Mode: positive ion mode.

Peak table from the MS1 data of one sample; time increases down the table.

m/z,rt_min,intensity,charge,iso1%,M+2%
169.980,11.84,1.1e1,-,-,-
1103.532,11.84,3.0e0,-,-,-
113.016,11.85,2.0e1,-,-,-
124.958,11.85,5.1e0,-,-,-
333.240,11.86,3.0e0,-,-,-
139.987,11.87,4.3e1,-,-,-
489.336,11.87,1.5e1,-,-,-
467.339,11.88,6.1e0,-,-,-
146.983,11.88,5.1e0,-,-,-
454.365,11.89,2.0e1,-,-,-
158.006,11.89,1.1e1,-,-,-
471.246,11.89,9.5e0,-,-,-
114.019,11.89,5.7e0,-,-,-
183.982,11.89,4.1e0,-,-,-
101.509,11.90,7.4e0,-,-,-
371.266,11.90,6.1e0,-,-,-
171.997,11.90,5.1e0,-,-,-
167.998,11.90,4.1e0,-,-,-
139.992,11.91,4.0e1,-,-,-
440.356,11.91,3.7e1,-,-,-
184.989,11.91,3.6e1,-,-,-
322.298,11.91,1.7e1,-,-,-
529.416,11.91,8.1e0,-,-,-
511.403,11.91,4.1e0,-,-,-
141.965,11.91,4.4e1,-,-,-
143.960,11.91,3.2e1,-,-,-
380.342,11.91,2.5e1,-,-,-
529.259,11.91,5.1e0,-,-,-
396.331,11.92,3.4e1,-,-,-
130.967,11.92,1.7e1,-,-,-
142.992,11.92,8.8e0,-,-,-
145.958,11.93,1.9e1,-,-,-
468.391,11.93,1.7e1,-,-,-
154.992,11.93,1.3e1,-,-,-
160.980,11.93,3.0e0,-,-,-
379.305,11.94,3.6e1,-,-,-
579.301,11.94,3.5e1,-,-,-
484.384,11.94,3.4e1,-,-,-
445.316,11.94,2.9e1,1,24,-
241.884,11.94,2.2e1,-,-,-
410.354,11.95,3.5e1,-,-,-
100.014,11.96,1.1e1,-,-,-
580.283,11.96,9.1e0,-,-,-
126.966,11.96,6.1e0,-,-,-
423.335,11.97,1.8e1,-,-,-
490.256,11.97,1.1e1,-,-,-
151.107,11.97,3.0e0,-,-,-
336.295,11.97,3.6e1,-,-,-
111.983,11.97,1.4e1,-,-,-
128.953,11.98,3.0e1,-,-,-
125.972,11.98,6.1e0,-,-,-
579.292,12.00,3.4e1,-,-,-
528.404,12.00,1.5e1,-,-,-
485.390,12.00,8.1e0,-,-,-
108.959,12.00,4.1e0,-,-,-
101.075,12.01,1.5e1,-,-,-
446.324,12.01,7.1e0,-,-,-
105.963,12.01,3.0e0,-,-,-
153.985,12.02,1.4e1,-,-,-
114.979,12.02,6.2e0,-,-,-
440.364,12.02,2.8e1,-,-,-
313.240,12.02,1.6e1,-,-,-
157.999,12.02,1.1e1,-,-,-
141.959,12.03,3.4e1,-,-,-
402.298,12.03,1.2e1,-,-,-
101.012,12.03,6.1e0,-,-,-
178.994,12.03,5.1e0,-,-,-
142.954,12.03,4.1e0,-,-,-
113.966,12.04,3.9e1,-,-,-
423.322,12.05,1.4e1,-,-,-
145.957,12.06,1.5e1,-,-,-
101.006,12.06,7.1e0,-,-,-
169.978,12.06,6.8e0,-,-,-
182.191,12.06,3.0e0,-,-,-
498.363,12.07,2.9e1,-,-,-
102.130,12.07,7.1e0,-,-,-
467.343,12.07,5.1e0,-,-,-
401.289,12.08,4.2e1,-,-,-
140.998,12.08,2.7e1,-,-,-
433.228,12.08,1.5e1,-,-,-
159.965,12.08,7.4e0,-,-,-
144.980,12.09,1.4e1,-,-,-
165.994,12.09,1.4e1,-,-,-
350.313,12.09,1.1e1,-,-,-
459.321,12.09,7.1e0,-,-,-
507.280,12.09,6.1e0,-,-,-
108.966,12.10,4.1e0,-,-,-
380.338,12.11,3.2e1,-,-,-
291.256,12.11,1.2e1,-,-,-
440.356,12.12,2.6e1,-,-,-
114.073,12.12,6.1e0,-,-,-
411.356,12.12,5.1e0,-,-,-
167.998,12.12,3.0e0,-,-,-
101.512,12.13,9.1e0,-,-,-
112.969,12.13,9.1e0,-,-,-
484.385,12.14,2.0e1,-,-,-
115.967,12.15,2.7e1,-,-,-
371.271,12.15,1.2e1,-,-,-
100.962,12.15,7.1e0,-,-,-
444.329,12.15,6.1e0,-,-,-
503.358,12.16,5.1e0,-,-,-
102.088,12.17,4.1e0,-,-,-
456.232,12.17,3.0e0,-,-,-
110.521,12.18,4.1e0,-,-,-
254.919,12.18,4.1e0,-,-,-
454.293,12.19,4.0e1,-,-,-
142.988,12.19,8.1e0,-,-,-
416.313,12.19,6.1e0,-,-,-
411.363,12.19,5.1e0,-,-,-
270.888,12.19,3.0e0,-,-,-
149.032,12.19,3.0e0,-,-,-
110.019,12.19,3.4e1,-,-,-
142.995,12.19,1.3e1,-,-,-
100.014,12.19,1.1e1,-,-,-
186.965,12.20,3.3e1,-,-,-
305.273,12.20,1.0e1,-,-,-
580.277,12.20,8.1e0,-,-,-
101.010,12.20,8.1e0,-,-,-
286.913,12.20,5.1e0,-,-,-
380.338,12.21,2.5e1,-,-,-
410.356,12.21,1.7e1,-,-,-
101.510,12.21,8.1e0,-,-,-
284.916,12.21,6.1e0,-,-,-
114.975,12.21,5.1e0,-,-,-
137.970,12.22,9.1e0,-,-,-
110.518,12.22,5.1e0,-,-,-
141.963,12.23,4.2e1,-,-,-
497.344,12.23,4.2e1,1,33,-
130.010,12.23,9.1e0,-,-,-
149.993,12.23,3.0e0,-,-,-
182.967,12.24,3.1e1,-,-,-
358.279,12.24,8.1e0,-,-,-
101.972,12.24,6.1e0,-,-,-
163.997,12.24,5.1e0,-,-,-
454.299,12.26,4.1e1,-,-,-
113.967,12.26,3.7e1,-,-,-
115.963,12.27,2.4e1,-,-,-
130.970,12.27,1.6e1,-,-,-
349.287,12.27,1.2e1,-,-,-
100.016,12.27,8.1e0,-,-,-
503.153,12.28,3.0e0,-,-,-
117.958,12.29,1.4e1,-,-,-
108.961,12.29,5.1e0,-,-,-
112.519,12.30,2.3e1,-,-,-
145.958,12.30,1.7e1,-,-,-
182.969,12.31,2.9e1,-,-,-
243.888,12.31,1.4e1,-,-,-
284.925,12.31,8.1e0,-,-,-
140.999,12.33,2.6e1,-,-,-
114.073,12.33,5.1e0,-,-,-
111.613,12.33,4.1e0,-,-,-
100.009,12.34,1.3e1,-,-,-
114.019,12.34,1.0e1,-,-,-
459.336,12.34,6.1e0,-,-,-
282.916,12.35,1.0e1,-,-,-
114.963,12.35,5.2e0,-,-,-
163.992,12.35,4.1e0,-,-,-
127.974,12.35,3.0e0,-,-,-
137.968,12.36,1.5e1,-,-,-
274.878,12.36,4.1e0,-,-,-
176.957,12.37,3.0e0,-,-,-
110.980,12.38,4.1e0,-,-,-
141.962,12.39,4.4e1,-,-,-
183.971,12.39,7.4e0,-,-,-
101.012,12.39,6.1e0,-,-,-
109.025,12.39,4.1e0,-,-,-
113.966,12.40,3.8e1,-,-,-
117.959,12.41,1.3e1,-,-,-
111.981,12.41,9.1e0,-,-,-
473.326,12.41,6.1e0,-,-,-
165.993,12.41,1.3e1,-,-,-
221.997,12.41,5.1e0,-,-,-
144.984,12.42,1.2e1,-,-,-
114.017,12.42,7.1e0,-,-,-
539.432,12.42,4.1e0,-,-,-
115.969,12.43,2.6e1,-,-,-
556.446,12.44,1.0e1,-,-,-
145.956,12.45,2.0e1,-,-,-
165.985,12.45,1.7e1,-,-,-
112.515,12.46,1.9e1,-,-,-
159.968,12.46,1.1e1,-,-,-
308.303,12.46,3.0e0,-,-,-
113.970,12.46,3.1e1,-,-,-
101.076,12.46,1.5e1,-,-,-
102.127,12.46,7.1e0,-,-,-
130.005,12.46,4.1e0,-,-,-
143.962,12.47,4.2e1,-,-,-
188.985,12.48,6.1e0,-,-,-
102.040,12.48,5.1e0,-,-,-
112.939,12.48,3.0e0,-,-,-
112.958,12.49,5.9e0,-,-,-
137.965,12.50,1.2e1,-,-,-
153.964,12.50,1.1e1,-,-,-
113.019,12.51,3.0e1,-,-,-
340.350,12.51,1.7e1,-,-,-
130.966,12.51,1.4e1,-,-,-
512.427,12.52,1.2e1,-,-,-
185.996,12.52,4.1e0,-,-,-
149.025,12.52,2.4e1,-,-,-
110.527,12.52,7.1e0,-,-,-
